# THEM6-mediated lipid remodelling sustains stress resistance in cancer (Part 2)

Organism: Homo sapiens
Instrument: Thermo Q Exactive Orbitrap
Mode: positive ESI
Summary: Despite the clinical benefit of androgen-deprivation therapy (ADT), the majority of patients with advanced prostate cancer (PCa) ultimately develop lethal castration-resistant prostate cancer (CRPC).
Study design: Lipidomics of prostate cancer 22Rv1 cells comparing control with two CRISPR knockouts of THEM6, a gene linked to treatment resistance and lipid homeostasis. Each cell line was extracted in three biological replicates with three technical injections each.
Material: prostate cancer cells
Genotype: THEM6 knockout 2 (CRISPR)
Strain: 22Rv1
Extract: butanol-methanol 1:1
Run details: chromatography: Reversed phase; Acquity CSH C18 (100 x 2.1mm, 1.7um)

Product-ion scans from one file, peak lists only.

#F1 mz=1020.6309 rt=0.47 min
peaks = [(415.255, 100), (477.642, 74), (503.317, 56), (547.338, 76), (590.381, 92), (594.476, 60), (835.747, 62), (851.218, 66)]

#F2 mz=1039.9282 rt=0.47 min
peaks = [(542.713, 76), (591.366, 79), (1030.639, 100)]

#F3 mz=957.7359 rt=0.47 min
peaks = [(415.255, 32), (441.271, 100), (459.286, 32), (463.807, 29), (502.321, 37), (529.324, 52), (533.056, 29), (547.333, 52), (573.344, 46), (591.362, 32), (623.401, 40), (634.403, 32), (679.410, 44), (766.491, 32), (828.532, 40), (898.566, 44), (899.563, 46), (943.571, 62)]

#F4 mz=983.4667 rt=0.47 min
peaks = [(414.270, 94), (415.257, 60), (441.271, 100), (458.298, 56), (459.280, 62), (546.349, 87), (617.385, 74), (696.456, 55), (777.564, 50), (960.600, 89)]

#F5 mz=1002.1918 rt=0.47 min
peaks = [(415.258, 76), (441.272, 100), (459.285, 70), (467.302, 52), (485.295, 58), (547.336, 54), (591.370, 59), (688.427, 68), (705.430, 69), (773.841, 54), (810.517, 59), (870.766, 54), (872.549, 53), (872.743, 60), (898.563, 63), (899.553, 75), (960.585, 69), (986.612, 96), (987.605, 96)]

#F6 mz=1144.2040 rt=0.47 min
peaks = [(414.267, 40), (441.270, 100), (458.301, 68), (459.282, 49), (485.294, 59), (529.322, 58), (591.369, 67), (617.376, 51), (679.420, 61), (805.802, 48), (810.507, 54), (840.726, 44), (854.548, 50), (855.527, 45), (885.481, 47), (898.560, 67), (899.551, 61), (987.585, 58), (1048.643, 53), (1074.691, 49), (1119.665, 48), (1134.714, 66), (1136.690, 59)]

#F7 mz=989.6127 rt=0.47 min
peaks = [(414.271, 46), (415.258, 44), (441.271, 45), (442.278, 29), (458.300, 33), (459.283, 100), (485.298, 35), (502.325, 28), (503.314, 27), (529.319, 33), (547.340, 29), (591.370, 31), (661.412, 28), (679.417, 45), (767.478, 27), (810.505, 30), (811.500, 43), (872.536, 32), (898.570, 44), (899.559, 30), (914.559, 29), (916.568, 33), (943.572, 41), (986.613, 48), (987.606, 32)]

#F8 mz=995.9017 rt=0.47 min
peaks = [(415.257, 64), (441.270, 61), (459.284, 65), (497.027, 53), (529.327, 100), (538.340, 61), (540.120, 59), (547.337, 70), (667.254, 64), (678.428, 64), (766.488, 71), (828.521, 80), (898.564, 83), (899.551, 79)]

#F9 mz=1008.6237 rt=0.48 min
peaks = [(415.257, 64), (441.270, 67), (458.299, 69), (485.293, 73), (495.560, 51), (503.312, 100), (546.352, 90), (547.337, 79), (590.373, 55), (591.383, 45), (899.552, 80), (960.607, 54), (987.598, 61)]

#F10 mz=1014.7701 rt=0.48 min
peaks = [(415.257, 74), (441.271, 100), (452.958, 61), (453.911, 57), (458.298, 72), (485.301, 65), (544.353, 76), (547.774, 65), (548.245, 77), (573.349, 65), (635.393, 82), (638.656, 70), (662.415, 70), (679.431, 77), (811.509, 81), (854.531, 98)]

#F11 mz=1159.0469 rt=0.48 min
peaks = [(441.269, 100), (485.302, 58), (529.320, 54), (582.003, 39), (590.385, 45), (793.488, 69), (811.343, 50), (818.336, 54), (986.591, 67), (1048.652, 85), (1074.659, 62), (1136.692, 83)]

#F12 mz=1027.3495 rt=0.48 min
peaks = [(415.257, 33), (441.271, 100), (458.298, 30), (459.285, 28), (485.296, 64), (502.325, 32), (503.311, 23), (529.326, 25), (546.350, 30), (547.337, 23), (573.351, 31), (590.380, 24), (634.405, 27), (661.409, 22), (678.427, 29), (679.417, 22), (766.483, 30), (810.512, 36), (811.515, 29), (828.520, 24), (854.537, 24), (855.526, 29), (872.539, 28), (943.579, 21), (961.599, 24), (986.611, 30), (987.610, 22), (1004.627, 23), (1010.624, 21)]

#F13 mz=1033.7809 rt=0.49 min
peaks = [(414.274, 45), (441.271, 100), (458.297, 49), (459.282, 49), (485.297, 46), (502.326, 36), (573.352, 41), (617.380, 45), (661.389, 37), (678.430, 41), (705.436, 36), (722.459, 48), (767.475, 32), (810.504, 36), (811.509, 47), (854.539, 30), (855.529, 39), (872.543, 89), (942.587, 33), (960.600, 38), (986.611, 49), (987.604, 31), (1004.614, 33), (1030.645, 92), (1031.641, 50)]

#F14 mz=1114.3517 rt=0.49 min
peaks = [(414.265, 44), (415.256, 65), (441.267, 51), (458.297, 61), (459.289, 52), (485.297, 71), (486.303, 50), (502.326, 67), (503.310, 73), (529.317, 83), (547.337, 50), (573.348, 58), (590.372, 49), (657.005, 52), (740.474, 50), (766.481, 100), (807.159, 66), (810.517, 61), (820.916, 52), (899.565, 54), (943.576, 66), (950.391, 50), (1075.673, 92)]

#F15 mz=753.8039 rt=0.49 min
peaks = [(415.256, 100), (441.265, 71), (459.289, 81), (461.794, 64), (481.108, 69), (503.312, 70), (546.596, 55), (590.382, 80), (591.372, 70), (608.394, 70), (655.588, 62), (679.419, 85), (723.441, 68)]

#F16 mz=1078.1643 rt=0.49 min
peaks = [(414.272, 37), (421.244, 26), (441.271, 100), (458.297, 40), (459.285, 43), (485.298, 42), (529.325, 38), (547.336, 27), (573.349, 29), (591.362, 35), (652.413, 27), (678.426, 28), (749.453, 28), (766.484, 30), (767.476, 40), (828.528, 31), (854.534, 41), (855.530, 33), (872.546, 26), (898.551, 39), (917.573, 30), (942.589, 37), (943.579, 33), (960.600, 35), (987.614, 43), (1031.637, 38), (1048.629, 57), (1075.658, 40)]

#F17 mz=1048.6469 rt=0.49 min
peaks = [(414.272, 43), (415.257, 33), (441.272, 100), (458.299, 31), (483.283, 30), (485.294, 45), (503.315, 29), (529.326, 37), (542.944, 23), (543.708, 22), (544.444, 22), (573.347, 28), (591.363, 40), (608.389, 33), (634.403, 34), (635.396, 37), (678.434, 24), (697.446, 24), (698.089, 26), (711.711, 27), (767.491, 36), (810.514, 34), (811.495, 38), (828.518, 32), (898.561, 36), (899.554, 38), (942.600, 93), (943.579, 43), (960.594, 47), (1031.636, 43), (1048.644, 40)]

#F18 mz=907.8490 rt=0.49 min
peaks = [(414.272, 26), (415.258, 100), (441.272, 48), (442.276, 23), (458.295, 23), (459.283, 83), (485.298, 37), (502.326, 24), (503.308, 36), (529.330, 37), (546.351, 26), (547.337, 32), (573.350, 24), (591.354, 24), (634.399, 32), (635.395, 45), (661.405, 32), (678.424, 29), (679.413, 32), (689.484, 23), (696.440, 27), (721.165, 24), (723.444, 34), (738.445, 32), (766.486, 27), (811.501, 32), (855.525, 40), (872.545, 49)]

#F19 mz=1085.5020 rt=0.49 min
peaks = [(414.272, 87), (415.256, 42), (415.878, 21), (441.271, 43), (458.296, 53), (459.286, 22), (485.298, 38), (503.311, 32), (532.265, 23), (547.337, 31), (573.347, 30), (590.375, 27), (617.379, 43), (634.404, 39), (661.413, 35), (766.488, 37), (767.479, 39), (793.489, 34), (854.529, 28), (942.590, 32), (943.582, 34), (1030.636, 44), (1074.672, 100)]

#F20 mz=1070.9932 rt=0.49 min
peaks = [(414.271, 50), (415.260, 42), (441.271, 100), (458.297, 31), (459.284, 37), (485.295, 42), (503.309, 40), (546.351, 35), (547.341, 49), (573.352, 37), (590.379, 35), (617.374, 43), (679.424, 33), (696.439, 32), (767.472, 31), (810.511, 40), (811.510, 31), (854.534, 31), (898.570, 50), (899.553, 50), (920.574, 30), (942.605, 33), (943.578, 49), (988.618, 40), (1004.632, 80), (1030.639, 33), (1031.636, 89)]

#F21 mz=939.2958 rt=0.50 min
peaks = [(415.254, 36), (441.271, 100), (458.300, 26), (459.281, 40), (485.297, 31), (529.328, 25), (546.356, 22), (547.338, 39), (573.352, 32), (575.359, 21), (634.399, 60), (636.402, 23), (678.431, 31), (679.415, 32), (696.437, 20), (722.462, 26), (723.439, 21), (767.476, 30), (784.513, 23), (810.503, 27), (854.538, 26), (855.528, 25), (898.545, 22), (899.552, 27), (900.552, 30), (916.582, 25)]

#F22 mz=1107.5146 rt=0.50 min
peaks = [(414.273, 69), (436.518, 56), (441.271, 100), (472.455, 49), (485.293, 78), (520.344, 64), (635.393, 64), (661.402, 58), (678.424, 62), (723.438, 76), (1074.683, 98), (1107.510, 96)]

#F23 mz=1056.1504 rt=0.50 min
peaks = [(414.268, 32), (415.258, 91), (441.272, 100), (458.301, 34), (459.284, 35), (485.300, 84), (502.322, 32), (529.328, 33), (546.350, 49), (547.342, 32), (590.376, 44), (617.377, 48), (678.429, 55), (679.417, 36), (722.452, 30), (740.464, 52), (749.457, 34), (767.469, 31), (810.511, 32), (811.502, 32), (828.516, 31), (854.534, 36), (855.538, 44), (898.576, 40), (942.583, 35), (986.613, 50), (1030.644, 37), (1031.970, 31)]

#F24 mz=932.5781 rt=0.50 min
peaks = [(414.266, 31), (415.255, 76), (441.268, 100), (459.289, 54), (485.299, 43), (503.311, 54), (529.320, 42), (546.351, 41), (547.339, 52), (573.347, 43), (678.427, 38), (723.443, 41), (766.465, 42), (790.841, 39), (811.496, 44), (854.540, 52), (872.554, 42), (885.081, 36), (898.555, 61)]

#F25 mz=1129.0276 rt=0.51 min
peaks = [(441.272, 100), (459.287, 64), (591.367, 48), (723.451, 67)]

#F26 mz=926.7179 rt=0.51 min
peaks = [(415.258, 76), (441.270, 87), (459.278, 52), (462.766, 50), (485.300, 52), (503.305, 51), (529.325, 71), (530.325, 54), (546.348, 50), (547.344, 50), (591.362, 62), (635.394, 79), (661.403, 52), (723.449, 100), (784.498, 69), (835.040, 57), (854.537, 62), (855.525, 54), (898.565, 52)]

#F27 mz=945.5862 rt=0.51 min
peaks = [(414.269, 37), (415.254, 78), (441.270, 100), (458.299, 31), (459.285, 26), (485.294, 24), (497.070, 22), (503.310, 32), (529.319, 21), (546.349, 30), (547.334, 24), (589.078, 27), (591.361, 35), (608.389, 32), (634.405, 28), (679.422, 30), (723.444, 25), (767.466, 29), (810.508, 26), (811.491, 31), (855.522, 28), (898.567, 31)]

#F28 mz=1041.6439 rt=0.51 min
peaks = [(415.256, 68), (437.023, 50), (441.273, 100), (459.287, 48), (485.297, 70), (487.308, 51), (529.323, 93), (634.397, 58), (635.401, 61), (655.394, 51), (721.866, 46), (723.440, 58), (748.067, 49), (778.920, 48), (853.654, 57), (854.528, 49), (898.556, 82), (916.571, 65), (943.576, 63), (1030.643, 72)]

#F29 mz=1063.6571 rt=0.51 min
peaks = [(415.255, 100), (423.268, 55), (441.271, 94), (458.300, 55), (485.295, 57), (503.309, 63), (547.349, 51), (573.348, 50), (635.387, 73), (704.437, 46), (749.463, 51), (810.511, 64), (854.525, 51), (855.526, 61), (872.548, 92), (872.734, 50), (960.587, 68), (981.495, 55), (986.608, 73), (1004.629, 96), (1030.636, 66), (1048.656, 61), (1063.669, 61)]

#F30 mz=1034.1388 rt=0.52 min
peaks = [(414.274, 34), (415.257, 30), (441.273, 100), (485.296, 32), (502.322, 27), (503.313, 45), (547.336, 37), (573.348, 54), (591.364, 32), (617.369, 27), (635.390, 45), (678.432, 33), (767.486, 29), (854.551, 29), (866.278, 27), (899.563, 34), (943.571, 33), (960.600, 32), (986.615, 31), (1004.639, 42)]

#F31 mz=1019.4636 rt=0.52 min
peaks = [(441.269, 100), (459.284, 58), (485.299, 50), (529.320, 72), (642.351, 62), (660.328, 55), (854.529, 92)]

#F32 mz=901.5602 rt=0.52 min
peaks = [(414.272, 90), (415.256, 96), (441.273, 57), (458.299, 61), (459.285, 69), (503.307, 100), (547.903, 52), (590.383, 75), (635.392, 53), (723.453, 74), (766.482, 60), (767.474, 67), (828.519, 81), (843.534, 60), (855.525, 61)]

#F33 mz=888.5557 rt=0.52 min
peaks = [(441.271, 100), (481.210, 71), (573.350, 96), (732.785, 86), (736.467, 95), (848.724, 87)]

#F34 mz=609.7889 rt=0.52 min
peaks = [(415.257, 100), (459.281, 74), (477.168, 41), (503.309, 42)]

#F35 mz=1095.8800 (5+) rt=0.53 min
peaks = [(717.763, 59), (873.067, 81), (1666.999, 72), (3360.633, 100)]

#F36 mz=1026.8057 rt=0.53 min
peaks = [(415.255, 77), (441.271, 100), (485.298, 78), (503.313, 74), (656.016, 63), (678.432, 78), (766.485, 69), (987.604, 76)]

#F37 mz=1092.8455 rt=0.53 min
peaks = [(441.271, 100), (636.426, 27), (661.409, 31), (698.475, 28)]

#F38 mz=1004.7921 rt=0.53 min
peaks = [(441.270, 92), (446.770, 69), (497.712, 67), (531.439, 67), (635.395, 100), (854.529, 77), (906.179, 85)]

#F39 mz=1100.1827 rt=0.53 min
peaks = [(441.273, 100), (458.299, 63), (459.283, 53), (506.057, 53), (529.326, 71), (656.943, 54), (666.510, 59), (1074.657, 93)]

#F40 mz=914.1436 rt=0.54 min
peaks = [(441.273, 95), (459.940, 82), (548.816, 73), (600.705, 81), (627.590, 76), (723.448, 83), (896.295, 100)]
